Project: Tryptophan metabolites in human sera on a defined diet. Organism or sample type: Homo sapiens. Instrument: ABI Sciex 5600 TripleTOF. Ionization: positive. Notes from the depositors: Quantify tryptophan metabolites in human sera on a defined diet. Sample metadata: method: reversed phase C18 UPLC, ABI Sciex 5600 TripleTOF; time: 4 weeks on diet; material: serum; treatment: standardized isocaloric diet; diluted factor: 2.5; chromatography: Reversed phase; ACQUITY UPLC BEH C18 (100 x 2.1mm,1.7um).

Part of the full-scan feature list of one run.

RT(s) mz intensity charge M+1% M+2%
633 108.089 2.6e2 - - -
633 239.114 2.3e2 - - -
633 170.109 2.1e2 - - -
633 221.138 1.8e2 - - -
633 199.114 1.3e2 - - -
633 157.981 1.3e2 - - -
633 97.962 1.1e2 - - -
633 213.131 9.5e1 - - -
633 363.115 6.2e1 - - -
635 332.256 8.1e2 - - -
635 261.137 6.0e2 - - -
635 377.202 2.2e2 - - -
635 367.269 1.5e2 - - -
635 381.322 1.2e2 - - -
635 277.170 1.1e2 - - -
635 222.168 1.1e2 - - -
635 147.129 1.1e2 - - -
635 353.357 1.1e2 - - -
635 127.049 9.5e1 - - -
635 167.085 9.1e1 - - -
635 53.847 8.3e1 - - -
635 123.127 7.8e1 - - -
635 225.280 7.8e1 - - -
635 101.972 7.4e1 - - -
635 99.051 5.7e1 - - -
637 153.140 2.7e2 - - -
637 211.153 2.4e2 - - -
637 203.072 2.0e2 - - -
637 267.187 1.6e2 - - -
637 123.092 1.3e2 - - -
637 93.077 1.3e2 - - -
637 355.148 1.1e2 - - -
637 331.250 1.1e2 - - -
639 471.274 8.4e2 - - -
639 355.212 6.8e2 - - -
639 279.188 6.1e2 - - -
639 173.149 1.2e2 - - -
639 326.268 1.1e2 - - -
639 465.497 1.0e2 - - -
642 301.234 6.8e2 - - -
642 248.188 6.6e2 - - -
642 391.327 5.6e2 - - -
642 413.262 5.2e2 - - -
642 321.200 4.0e2 - - -
642 373.315 2.6e2 - - -
642 306.236 2.6e2 - - -
642 429.290 1.7e2 - - -
642 324.157 8.5e1 - - -
642 191.162 7.8e1 - - -
644 383.246 6.6e2 - - -
644 343.251 3.1e2 - - -
646 395.377 1.0e2 - - -
649 107.094 7.3e2 - - -
649 153.105 6.6e2 - - -
649 135.092 5.3e2 - - -
651 333.137 5.5e2 - - -
653 278.203 2.3e2 - - -
653 181.139 1.7e2 - - -
653 237.174 1.5e2 - - -
653 335.218 1.1e2 - - -
656 186.076 6.5e2 - - -
656 308.252 6.4e2 - - -
656 236.188 4.9e2 - - -
656 173.094 2.8e2 - - -
656 56.053 2.6e2 - - -
656 113.973 2.0e2 - - -
656 84.966 1.9e2 - - -
656 364.310 1.5e2 - - -
656 336.166 1.3e2 - - -
656 126.066 6.3e1 - - -
658 130.977 7.9e2 - - -
658 317.183 5.2e2 - - -
658 126.973 3.8e2 - - -
658 136.072 2.9e2 - - -
658 114.101 2.1e2 - - -
658 398.268 2.1e2 - - -
658 138.991 2.1e2 - - -
658 100.964 2.0e2 - - -
658 195.156 1.9e2 - - -
658 151.125 1.8e2 - - -
658 114.980 1.3e2 - - -
658 150.141 1.3e2 - - -
658 122.975 1.2e2 - - -
658 303.188 1.1e2 - - -
658 123.126 8.7e1 - - -
658 100.083 6.1e1 - - -
660 329.231 7.3e2 - - -
660 366.265 7.3e2 - - -
660 122.107 6.6e2 - - -
660 98.969 5.2e2 - - -
660 124.975 5.1e2 - - -
660 279.187 4.9e2 - - -
660 367.337 4.8e2 1 41 -
660 117.944 4.4e2 - - -
660 118.096 2.9e2 - - -
660 382.264 2.8e2 - - -
660 124.096 2.7e2 - - -
660 249.136 2.6e2 - - -
660 387.241 2.5e2 - - -
660 108.089 2.4e2 - - -
